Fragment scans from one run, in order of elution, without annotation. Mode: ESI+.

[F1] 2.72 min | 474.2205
big peaks, 30-100%:
253.1271 / 244.0894 / 243.1285 / 216.1411 / 215.1364 / 186.0864
mid-size peaks, 5-30%:
472.2510 / 456.2907 / 358.1606 / 280.1267 / 273.1514 / 258.1364 / 256.1230 / 240.1299 / 231.0941 / 229.1523 / 229.1270 / 214.1139 / 201.1245 / 129.1000 / 116.0666 / 110.0684

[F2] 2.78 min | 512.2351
big peaks, 30-100%:
439.1549 / 267.1078 / 215.1366 / 136.0723 / 129.1006 / 116.0677 / 110.0698
mid-size peaks, 5-30%:
471.7200 / 458.6774 / 444.6810 / 419.2384 / 380.1589 / 378.1419 / 266.1587 / 265.1554 / 258.1035 / 241.0878 / 239.1135 / 229.1538 / 187.0688 / 155.0767 / 102.0528

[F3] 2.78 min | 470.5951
big peaks, 30-100%:
321.1738 / 229.1526 / 136.0766 / 129.0999 / 110.0676
mid-size peaks, 5-30%:
468.2890 / 456.2663 / 455.1512 / 433.2257 / 365.1949 / 269.1237 / 257.1331 / 256.1271 / 251.1460 / 244.1611 / 240.1017 / 234.1432 / 231.0585 / 212.1028 / 185.0555 / 183.1133 / 130.0848

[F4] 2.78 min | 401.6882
big peaks, 30-100%:
187.1092 / 132.0992 / 129.0997 / 110.0684
mid-size peaks, 5-30%:
306.1236 / 286.1745 / 267.1049 / 266.1615 / 258.1028 / 253.1645 / 229.1485 / 203.1056 / 201.0829 / 173.0906 / 167.0813 / 159.0736 / 143.1164 / 136.0763 / 127.0847 / 122.0723 / 86.0943 / 84.0765

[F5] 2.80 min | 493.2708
big peaks, 30-100%:
441.9122 / 277.1172 / 273.1518 / 244.1613 / 243.1314 / 241.0774 / 240.1369 / 235.1017 / 233.0878 / 230.1119 / 215.1389 / 205.1000 / 203.1013 / 202.1203 / 187.1488 / 167.0889 / 155.0805 / 147.1106 / 129.1030 / 120.0776 / 110.0682 / 86.0986

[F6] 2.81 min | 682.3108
big peaks, 30-100%:
682.3056 / 680.3051 / 679.3017
mid-size peaks, 5-30%:
680.2472 / 644.9503 / 644.6210 / 644.2896 / 643.9496 / 596.7584 / 580.8391 / 530.2125 / 527.2029 / 526.2554 / 501.1871 / 457.2538 / 354.2184 / 348.1633 / 274.1000 / 267.1076 / 239.1090 / 215.1391 / 110.0677

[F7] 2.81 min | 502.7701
big peaks, 30-100%:
500.2689 / 369.1755 / 243.1318 / 129.1012
mid-size peaks, 5-30%:
374.1166 / 351.1638 / 315.1339 / 313.1845 / 263.1311 / 244.0886 / 242.1443 / 241.1333 / 240.1337 / 201.1214 / 189.1215 / 187.0701 / 185.1283 / 173.0898 / 166.0901 / 143.1186 / 132.1011 / 86.0947

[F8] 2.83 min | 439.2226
big peaks, 30-100%:
354.1675 / 215.1371 / 110.0685
mid-size peaks, 5-30%:
424.1455 / 396.1511 / 378.1365 / 356.1431 / 355.1738 / 354.6721 / 352.1955 / 334.1837 / 331.6648 / 267.1080 / 227.1026 / 221.1013 / 203.1004 / 199.1059 / 171.1107 / 143.1166 / 136.0745 / 132.1004 / 129.1015

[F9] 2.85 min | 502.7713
big peaks, 30-100%:
500.2707 / 421.2280 / 399.7044 / 313.1835 / 245.0763 / 243.1339 / 240.1333 / 217.0827 / 189.1215 / 187.1036 / 157.1319 / 136.0733 / 129.1010 / 118.0834 / 101.0689
mid-size peaks, 5-30%:
400.7075 / 369.1858 / 351.1616 / 244.1353 / 201.1230 / 197.1255 / 173.0900

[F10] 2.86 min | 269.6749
big peaks, 30-100%:
136.0727 / 129.0983 / 110.0685
mid-size peaks, 5-30%:
251.1409 / 250.0853 / 242.2117 / 235.1222 / 234.1337 / 218.0915 / 209.1011 / 175.1172 / 169.0926 / 166.0636 / 162.1018 / 156.1198 / 156.0854 / 121.0371 / 120.0790 / 119.0469 / 112.0868 / 91.0527 / 84.0762

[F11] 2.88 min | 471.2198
big peaks, 30-100%:
345.1031 / 325.1866 / 280.1281 / 273.1553 / 256.1284 / 243.1332 / 232.1298 / 229.1529 / 215.1369 / 215.1009 / 212.1019 / 129.1014 / 110.0690 / 84.0793
mid-size peaks, 5-30%:
257.1310 / 235.1086 / 230.1514 / 216.0962 / 203.0648 / 200.1372 / 198.1297 / 185.0538

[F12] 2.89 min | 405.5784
big peaks, 30-100%:
395.2095 / 386.1709 / 240.1317 / 136.0736 / 129.0998 / 84.0790
mid-size peaks, 5-30%:
395.7123 / 290.1578 / 252.1499 / 237.1307 / 235.1156 / 227.1077 / 223.1557 / 199.1769 / 199.1078 / 197.1242 / 185.1273 / 166.0585 / 155.1159 / 129.0652 / 118.0833 / 110.0691

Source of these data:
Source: Homo sapiens
Acquired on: maXis
Preparation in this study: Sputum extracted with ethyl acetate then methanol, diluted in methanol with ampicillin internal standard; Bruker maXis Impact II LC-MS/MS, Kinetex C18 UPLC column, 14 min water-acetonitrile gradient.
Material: sputum
Clinical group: cystic fibrosis
Method: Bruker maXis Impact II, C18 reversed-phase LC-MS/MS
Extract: ethyl acetate and methanol
Study: Longitudinal CF Sputum Samples
